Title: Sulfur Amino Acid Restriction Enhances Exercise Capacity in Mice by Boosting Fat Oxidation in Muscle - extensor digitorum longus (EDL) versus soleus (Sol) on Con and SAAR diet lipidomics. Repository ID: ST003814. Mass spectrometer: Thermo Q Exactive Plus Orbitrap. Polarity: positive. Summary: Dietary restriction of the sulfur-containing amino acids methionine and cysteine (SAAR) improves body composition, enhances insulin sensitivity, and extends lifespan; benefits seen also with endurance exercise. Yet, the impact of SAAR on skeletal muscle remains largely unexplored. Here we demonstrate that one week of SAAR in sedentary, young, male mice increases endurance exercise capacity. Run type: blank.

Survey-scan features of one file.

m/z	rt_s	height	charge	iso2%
255.232	546	3.3e4	-	-
665.596	546	2.7e4	-	-
314.341	546	2.7e4	-	-
500.431	546	2.4e4	-	-
498.452	546	2.3e4	-	-
449.287	547	1.8e5	1	-
544.421	547	2.6e4	-	-
835.586	549	1.5e5	2	-
513.387	549	1.2e5	2	-
427.305	549	8.9e4	-	-
299.258	549	6.6e4	-	-
563.069	549	3.7e4	3	-
409.294	549	3.0e4	-	-
436.254	549	2.7e4	-	-
582.509	549	2.5e4	-	-
554.478	550	3.3e4	-	-
305.247	550	2.8e4	-	-
472.399	550	2.5e4	-	-
813.573	552	1.9e5	2	-
964.714	552	1.7e5	1	-
351.250	552	1.6e5	-	-
533.885	552	1.4e5	-	-
491.374	552	1.1e5	2	-
730.567	552	1.0e5	1	-
329.268	552	6.9e4	-	-
553.894	552	6.1e4	-	-
548.393	552	5.1e4	3	-
311.258	552	3.8e4	-	-
596.944	552	2.9e4	-	-
591.947	552	2.8e4	-	-
293.135	552	2.7e4	-	-
486.343	552	2.3e4	-	-
351.325	553	6.1e4	-	-
266.172	553	5.1e4	-	-
269.135	553	4.0e4	-	-
297.242	553	3.7e4	-	-
416.373	553	3.5e4	-	-
448.254	553	2.7e4	-	-
416.300	553	2.5e4	-	-
251.125	553	2.4e4	-	-
706.327	553	2.4e4	-	-
355.281	555	1.5e5	-	-
263.237	555	1.2e5	-	-
390.313	555	5.8e4	-	-
350.326	555	5.5e4	-	-
378.357	555	5.4e4	-	-
379.237	555	5.1e4	-	-
421.367	555	4.7e4	-	-
311.179	555	4.3e4	-	-
533.718	555	4.3e4	-	-
412.295	555	3.8e4	-	-
340.259	555	2.7e4	-	-
441.209	555	2.4e4	-	-
920.687	556	1.9e5	1	-
420.331	556	1.3e5	-	-
686.541	556	1.1e5	1	-
333.299	556	9.2e4	-	-
577.446	556	4.2e4	-	-
501.375	556	3.8e4	-	-
350.305	556	3.0e4	-	-
715.598	556	2.8e4	-	-
444.368	556	2.5e4	-	-
302.245	558	1.0e5	-	-
339.250	558	8.8e4	-	-
469.361	558	6.6e4	2	-
519.043	558	3.7e4	-	-
542.478	558	2.8e4	-	-
612.519	558	2.6e4	-	-
255.120	558	2.6e4	-	-
736.411	558	2.5e4	-	-
389.268	559	6.4e4	-	-
526.483	559	3.3e4	-	-
602.354	559	2.8e4	-	-
253.140	559	2.6e4	-	-
720.627	561	7.6e4	-	-
784.749	561	6.4e4	-	-
375.323	561	5.2e4	-	-
343.172	561	3.5e4	-	-
746.561	561	2.9e4	-	-
406.243	561	2.6e4	-	-
457.349	562	9.7e4	-	-
300.289	562	6.8e4	-	-
291.081	562	6.0e4	-	-
271.115	562	2.5e4	-	-
462.146	562	2.4e4	-	-
642.515	564	1.4e5	1	-
708.029	564	3.6e4	-	-
514.446	564	2.7e4	-	-
425.286	565	2.0e5	1	-
405.333	565	1.6e5	1	-
790.702	565	1.5e5	-	-
403.305	565	1.2e5	1	-
365.265	565	1.1e5	-	-
673.587	565	7.2e4	-	-
311.255	565	6.1e4	-	-
435.367	565	5.3e4	-	-
297.278	565	4.4e4	-	-
385.294	565	4.4e4	-	-
428.409	565	4.0e4	-	-
440.409	565	4.0e4	-	-
